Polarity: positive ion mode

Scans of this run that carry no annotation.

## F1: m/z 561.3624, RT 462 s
strong (>30%): 561.3630
medium (5-30%): 311.2943 558.4082 177.1123 312.2994 559.4072 559.8499 558.3418
weak (<5%): 133.0871 141.1658 558.0065 550.3638 111.1163 110.1058 365.2499 276.1630 187.1175 144.0718 211.1230 275.1647 309.2834 519.3311 528.3560 108.0896 343.7781 232.1272 291.1910 293.7208 109.0996 171.1138 544.3833 557.8605 283.2582 396.3685 545.3085

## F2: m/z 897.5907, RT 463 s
strong (>30%): 897.5883 895.6304
weak (<5%): 311.2971 309.2820 894.5757 894.6262 893.5892 227.1997 205.1197 893.5294 895.0540 89.0589 215.1229 501.3662 178.1098 133.0828 312.3055 865.0347 219.1753 816.8350 857.5787 893.0868 894.0201 113.0645 863.5546 878.5674 159.1057 424.7325 656.3495 776.9904 195.0523 307.2805 310.1884 175.1120 201.1170 283.2655

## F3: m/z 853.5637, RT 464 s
strong (>30%): 853.5641 851.6080
medium (5-30%): 849.5395
weak (<5%): 850.5600 309.2795 850.0334 312.2970 283.2641 311.2939 851.0453 133.0892 852.0604 149.0940 850.6399 243.1190 523.2453 331.2469 89.0589 753.4722 849.9617 333.2820 851.3029 133.0639 225.1461 163.1130 743.5060

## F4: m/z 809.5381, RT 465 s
strong (>30%): 809.5386 807.5791
weak (<5%): 806.5400 309.2789 89.0621 805.5314 184.0749 215.1246 311.2912 805.9801 495.2349 309.2042 199.1337 133.0871 191.1800 807.6763 215.0638 311.3248 807.0073 375.1982 307.2569 283.2675 807.4305 237.1343 790.4926 441.3643 653.9462 549.3646 774.5014 425.1088 806.0380

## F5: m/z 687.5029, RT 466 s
strong (>30%): 687.5010
medium (5-30%): 684.4380 683.9236 685.4432 684.9265
weak (<5%): 186.1228 215.1378 311.2931 133.0868 309.2733 685.9506 227.2013 684.7502 685.7589 371.2519 283.2631 684.0892 110.0343 175.1336 171.1042 199.1330 262.1770 313.3050 184.0737 234.1779 233.1754 312.2978 670.9288 369.2135 488.3412 637.9153

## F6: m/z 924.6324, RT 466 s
strong (>30%): 924.6316
medium (5-30%): 227.1994
weak (<5%): 921.6030 920.5993 922.5997 639.3558 923.0811 89.0600 920.6916

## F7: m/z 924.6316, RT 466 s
strong (>30%): 924.6309
medium (5-30%): 227.2003
weak (<5%): 921.6101 920.6046 921.6837 311.2954 309.2803 639.3551 133.0861 923.0838 922.6081 453.3325

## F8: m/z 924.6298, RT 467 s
strong (>30%): 924.6323
medium (5-30%): 227.2006
weak (<5%): 921.6019 228.2064 311.2953 639.3512 922.6085 133.0883 920.6007 309.2734 640.3582 923.0651 312.2898 922.5615

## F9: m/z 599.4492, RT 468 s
strong (>30%): 599.4485
medium (5-30%): 597.3755 597.7108
weak (<5%): 227.2001 596.4431 309.2824 275.1645 597.5186 173.1152 166.0975 146.0956 596.3854 596.0490 597.9014 177.1094 237.0409 310.2756 439.3576 595.9163 413.3318 167.1309 312.3109 215.1378 149.0862 314.2500 595.2257 89.0248 133.0836 199.1342 233.1626 595.9966 199.1085 590.3828 596.9893

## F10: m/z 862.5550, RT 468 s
strong (>30%): 862.5538 311.2938
medium (5-30%): 860.0679 312.2967 860.5787 227.2018 859.5356 133.0850 858.6253 89.0601 861.0248 860.6729 215.1251 859.6342
weak (<5%): 309.2753 221.1386 858.5296 413.3363 131.0689 228.2115 859.0774 860.4467 177.1094 488.4059 789.4446 171.1424 313.2781 857.8415 859.0308 775.4823 829.5865 293.2157 763.5090 205.1460 80.0568 644.4266

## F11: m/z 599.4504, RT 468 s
strong (>30%): 599.4496
medium (5-30%): 597.3783 597.7114
weak (<5%): 227.1961 125.0941 596.3929 239.1622 133.0841 179.1332 596.9257 276.1503 579.5316 260.1621 417.2622 370.2496 302.1915 309.2823 525.7534 596.8755 144.0769 161.1025 265.1729 271.1567 327.1257 312.3017 427.3562 459.3058 475.3791 485.3650 189.1262 219.1022 296.1095 596.0211

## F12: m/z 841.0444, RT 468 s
strong (>30%): 837.5817 836.5774 841.0424
medium (5-30%): 838.5795 838.0671
weak (<5%): 838.5211 839.0646 227.2016 309.2781 89.0588 838.0115

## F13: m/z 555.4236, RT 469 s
strong (>30%): 555.4224
medium (5-30%): 553.3505 553.6829
weak (<5%): 188.1037 89.0583 177.1129 309.2769 133.0885 284.2678 552.4329 465.4144 175.0939 199.1369 333.2188 362.7517 514.1618 158.0756 182.1400 183.2197 232.1222 336.2525 289.2899 331.1584 269.9769 398.2232 303.1826 371.2431 421.3530 233.1974 259.1109

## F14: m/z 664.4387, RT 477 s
strong (>30%): 664.4376 661.4758 660.4728
medium (5-30%): 662.4741 661.9590 133.0846
weak (<5%): 221.1308 199.1232 177.1145 653.9572 89.0609 166.0880 653.4268 631.4326 311.2913

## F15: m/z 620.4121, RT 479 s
strong (>30%): 620.4114 617.4520
medium (5-30%): 540.0052 477.9867 393.9723 245.9382 558.0144 618.4447 455.9867 475.9886 331.9532 616.4456 247.9317 413.9735 267.9426 351.9627 246.9211 415.9749 617.9382 287.9491 269.9409
weak (<5%): 212.9166 274.9318 133.0860 289.9426 333.9492 265.9441 349.9632 311.9542 125.9912 227.9227 243.9386 329.9568 291.9365 371.9649 352.9430

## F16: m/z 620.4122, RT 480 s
strong (>30%): 620.4109 540.0048
medium (5-30%): 393.9713 477.9880 617.4456 245.9375 558.0171 413.9775 475.9942 331.9551 243.9377 618.4390 247.9309 287.9461 617.9385 455.9854 289.9423 246.9193 351.9641 329.9579 269.9359
weak (<5%): 267.9408 248.9142 177.1087 309.9480 290.9267 415.9679 373.9630 292.9259 133.0844 391.9740 291.9401 541.0079 311.9472 265.9445 212.9160

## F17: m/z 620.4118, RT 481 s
strong (>30%): 620.4116 540.0067
medium (5-30%): 558.0187 475.9909 245.9380 477.9891 393.9675 413.9771 331.9546 617.9354 289.9451 247.9325 455.9889 243.9403 287.9458 267.9413 618.4390 269.9359 274.9305 457.9819
weak (<5%): 288.9274 351.9598 229.9228 290.9276 617.4491 311.9465 212.9152 415.9775 248.9182 285.9484 309.9539 133.0869 246.9204 329.9554 177.1101 541.0068

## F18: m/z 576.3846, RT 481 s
strong (>30%): 576.3853
medium (5-30%): 573.4229
weak (<5%): 574.4028 89.0603 133.0852 573.9082 177.1104 565.3990 337.3119 199.1252 210.1195 499.3595 117.0894 336.2590 155.0985 254.1375 99.0457 232.1292 188.1066 358.2622 144.0853 175.0914 572.4156 211.1423 385.3727

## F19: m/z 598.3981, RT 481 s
strong (>30%): 598.3982
weak (<5%): 596.4237 595.9240 587.4065 133.0865 144.0748 596.3817 89.0645 587.9067 199.1236 336.2495 595.8786 188.1025 588.4048 221.1367 565.9009 155.1772 311.2901 313.2827 155.0994 461.2706 232.1385 276.1536 341.3307 595.3828 177.1122 309.2749 166.0909 561.4250 453.3369

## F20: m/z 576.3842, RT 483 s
strong (>30%): 576.3848
weak (<5%): 574.4103 573.9111 89.0605 439.2583 565.3995 573.4168 133.0857 341.3398 337.3128 144.0742 188.1034 177.1136 358.7719 210.1281 276.1537 569.3121 572.8821 298.6739 543.3929 131.0671 565.8933 441.3243 131.1048 265.1623 439.7498 321.1686 566.3989 543.8749 275.1613

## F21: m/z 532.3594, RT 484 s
strong (>30%): 532.3585
weak (<5%): 177.1117 89.0585 530.3506 133.0871 395.2268 521.8657 337.3120 529.4015 521.3635 155.1013 97.1047 529.8976 199.1254 144.0779 530.8417 146.1020 166.0868 406.2444 512.4097 87.0441 373.2264 511.4089 254.1386 328.2364 188.1035 276.1515 124.0787 281.2485 80.0575 303.7633 468.9339 526.2648

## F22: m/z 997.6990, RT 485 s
strong (>30%): 997.7006
medium (5-30%): 995.6336
weak (<5%): 993.6566 993.7335 994.6748 467.3457 133.0845 311.2910 994.7399 996.1206 993.5350 993.9423 994.5940 994.1560 199.1369 995.1179 989.8282 302.1739 195.0972 646.3315 849.5936 286.1365 319.7065 471.3281 665.4093 795.9935 488.3318 588.1653 762.9594 772.4514 995.2761 177.1355 705.9473 994.2337 697.4424 283.2574

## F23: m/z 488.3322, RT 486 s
strong (>30%): 488.3320
medium (5-30%): 133.0865
weak (<5%): 233.1167 210.1155 485.3782 235.1276 455.8469 155.0966 351.2084 485.8554 254.1426 97.1070 199.1278 311.2867 136.1202 223.1587 351.7057 424.3350 419.2247 424.6986 193.1289 337.3184 175.0888 448.3384 486.3220 393.3479 458.3145 161.1352 291.1983 482.2757 486.4230 371.3206 444.1325 485.4740 253.1411 485.6924

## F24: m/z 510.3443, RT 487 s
strong (>30%): 510.3421
weak (<5%): 373.2149 508.3524 95.0860 89.0616 254.1445 499.3584 467.6957 374.2181 221.1361 507.3694 467.3474 500.3621 275.1972 363.3406 402.2776 470.4012 144.0816 133.0705 164.0838 193.1147 225.1154 507.2754 166.0889 113.1332 134.0877 187.1582 282.2781 425.3704 173.0233 493.3974 141.0824

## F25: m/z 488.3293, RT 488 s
strong (>30%): 488.3307
medium (5-30%): 233.1151 133.0820 485.3795 97.1017
weak (<5%): 235.1313 137.0638 412.3701 411.3456 199.1260 361.2051 234.1225 417.3588 203.1059 351.1959 412.2716 351.6871 310.2842 483.5435 486.3421 255.1402 379.1824 157.0823 177.1052 236.1317 415.3710 485.3387 95.0483 136.0020 477.3355 101.0791 117.0783 189.1599 241.1346 481.2614

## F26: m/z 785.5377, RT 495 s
strong (>30%): 785.5372
medium (5-30%): 782.4851 783.5076 782.9999 783.5421 781.9930
weak (<5%): 311.2975 782.5802 163.1463 784.0065 781.5031 279.2386 215.1300 309.2813 501.2654 758.4247 781.5829 783.0898 235.1544 323.2562 577.3817 654.4333 229.2005 376.2885 670.4346 705.4433 327.2348 570.4610 778.0997 232.1162 263.1255 443.3674 753.9866 309.2168

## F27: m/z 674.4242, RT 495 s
strong (>30%): 674.4214 671.4653 227.2001
medium (5-30%): 672.4509 671.9265 133.0852 309.2855 411.3524 617.4079 311.2857 662.3541 671.5896 667.9929 161.0990 649.7988 215.1308 354.3091 658.0912 425.3881
weak (<5%): 267.2733 419.2385 352.2314 452.7499 465.3317 362.0171 454.2227

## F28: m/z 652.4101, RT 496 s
strong (>30%): 652.4103
medium (5-30%): 649.4614 650.4118 649.9298 227.2022 650.4614 649.5015
weak (<5%): 309.2770 215.1279 228.2026 648.9084 177.1172 399.2325 633.4647 155.1076 634.5178 311.2973 515.7363 387.7669 283.2550 381.2379 293.0716 81.0708 618.4058 133.0894 195.1199 428.3825 590.2440 217.0701 245.1230 641.8994 413.2593 507.4282

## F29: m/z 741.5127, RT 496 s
strong (>30%): 741.5081
medium (5-30%): 738.9628 739.4690 738.4794
weak (<5%): 739.5253 89.0566 737.9514 553.4022 737.4921 311.2922 133.0835 739.9207 309.2865 369.2287 307.2685 81.0712 339.3276 243.1086 736.5216 215.1015 592.3898 99.0838 171.1362 283.2061 487.2976 227.2126 312.2943 265.1944 366.3456 619.3860 682.4459 279.2405 438.2891 615.4106

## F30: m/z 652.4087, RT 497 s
strong (>30%): 652.4093
medium (5-30%): 227.2009 649.9276 649.4829 649.4363 650.4370 399.2390 650.4092 311.2951
weak (<5%): 649.3925 228.2065 245.2361 87.0491 227.1273 626.7020 339.3141 621.3431 618.5179 157.1187 173.1283 281.2372 423.3561 552.3112 634.8730 612.9073 125.1047 97.1026 133.0865 201.1243 641.9327 113.0986 467.3674 620.2542

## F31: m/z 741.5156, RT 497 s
strong (>30%): 741.5093
medium (5-30%): 739.4949 739.9698 311.2995
weak (<5%): 738.9601 738.4907 125.0980 185.1148 730.4750 183.1427 311.2610 621.4115 721.5098 203.1822 737.4440 321.2407 85.1088 155.0788 395.3111 603.4559 654.9484 718.5013 729.9174 209.1471 323.2634 721.4380 174.0958 228.1319

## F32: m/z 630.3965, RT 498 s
strong (>30%): 630.3948
medium (5-30%): 227.1991 627.4809 627.9174 628.4160 628.4586 228.2054
weak (<5%): 133.0836 610.4442 183.1730 568.0970 309.2818 311.3033 373.2536 197.1205 341.3332 511.3224 628.7471 111.1211 626.9156 124.1164 299.0551 309.2090 401.7261 81.0696 149.1307 622.3672 627.0168 627.8738 137.0880 188.1409 291.1542 435.2394

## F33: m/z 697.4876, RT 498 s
strong (>30%): 697.4858
medium (5-30%): 695.4478 309.2786 227.2000
weak (<5%): 695.9358 694.4612 694.9407 401.2337 367.3495 311.2573 526.4219 695.0959 89.0583 535.9808 424.2410 227.1238 418.2493 669.2888 677.5066 225.1660 577.4061 598.8732 649.6685 694.7693 139.1433 695.7645 412.2588 363.1572 417.2375 425.2734 487.3758

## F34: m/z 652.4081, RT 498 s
strong (>30%): 652.4102 227.2019
medium (5-30%): 649.4326 339.3247 649.9439 648.9022 650.4164 228.1987 89.0585
weak (<5%): 637.4575 113.0568 618.5105 177.1167 400.2464 649.3745 133.0874 399.2296 226.1153 649.5009 650.5089 179.1402 301.6763 346.7235 103.0749 177.1603 366.3555 422.3640 229.1417 313.2734

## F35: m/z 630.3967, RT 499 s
strong (>30%): 630.3962 227.2012
medium (5-30%): 627.4546 627.3916 628.4418
weak (<5%): 215.1273 311.3014 155.0665 131.0839 339.3414 183.1003 283.2640 627.9207 627.9780 504.3453 373.2567 601.9834 111.1210 267.2755 230.2145 439.3633 359.2400 439.7289 130.0854 145.0928 627.7275 228.1998 233.1935 618.4121 133.0908 181.1230 93.0691

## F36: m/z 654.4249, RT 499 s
strong (>30%): 654.4255 652.4106 652.9106
medium (5-30%): 651.9415 227.1997 651.4462 228.2020 650.9166
weak (<5%): 339.3292 399.2383 637.4805 345.2408 621.3732 651.8395 400.2302 237.1855 283.2541 327.2050 192.1368 335.2272 497.3806 547.5174 652.2724 85.0627 283.1510 159.1139 309.2690 295.2737

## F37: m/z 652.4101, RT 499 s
strong (>30%): 652.4091 227.2010
medium (5-30%): 649.4471 650.4291 649.3924 649.9403 228.2036 311.2911 467.3782 121.0997 211.0659 351.1803 95.0845 222.1403 229.2017 380.2755 507.4117 461.3576
weak (<5%): 323.2751 588.6141 171.1393 337.1916 279.1965 633.4545 649.3498 399.2377

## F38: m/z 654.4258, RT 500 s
strong (>30%): 654.4268 652.4125
medium (5-30%): 652.9102 227.2024 228.2040 651.4671 651.9426 399.2368 651.4285 227.1281
weak (<5%): 119.0838 467.3870 309.2742 184.0801 423.3582 89.0642 637.4659 479.3411 135.0826 317.1242 189.1210 650.9138 166.0912 331.9705 350.2428 651.8527 169.0982 203.1460 276.1178 335.2099

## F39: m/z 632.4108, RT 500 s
strong (>30%): 632.4123 630.3960 630.8987
medium (5-30%): 227.2019
weak (<5%): 215.1303 629.4489 629.9324 283.2632 133.0828 311.2969 228.2052 468.3477 630.2891 264.2635 367.2489 323.7018 244.1573 410.3519 630.0532 348.1775 301.2004 302.1852 628.8967 256.8930 630.8209

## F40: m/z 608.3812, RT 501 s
strong (>30%): 608.3825 227.2008
medium (5-30%): 228.2051 606.4154
weak (<5%): 605.3915 606.7256 311.2959 605.4493 605.9047 605.2984 229.1470 251.0968 307.2521 465.3759 137.0608 189.1036 290.2028 339.3101 137.1359 360.2663 591.4446 309.2666 506.3062 515.3122 605.8513
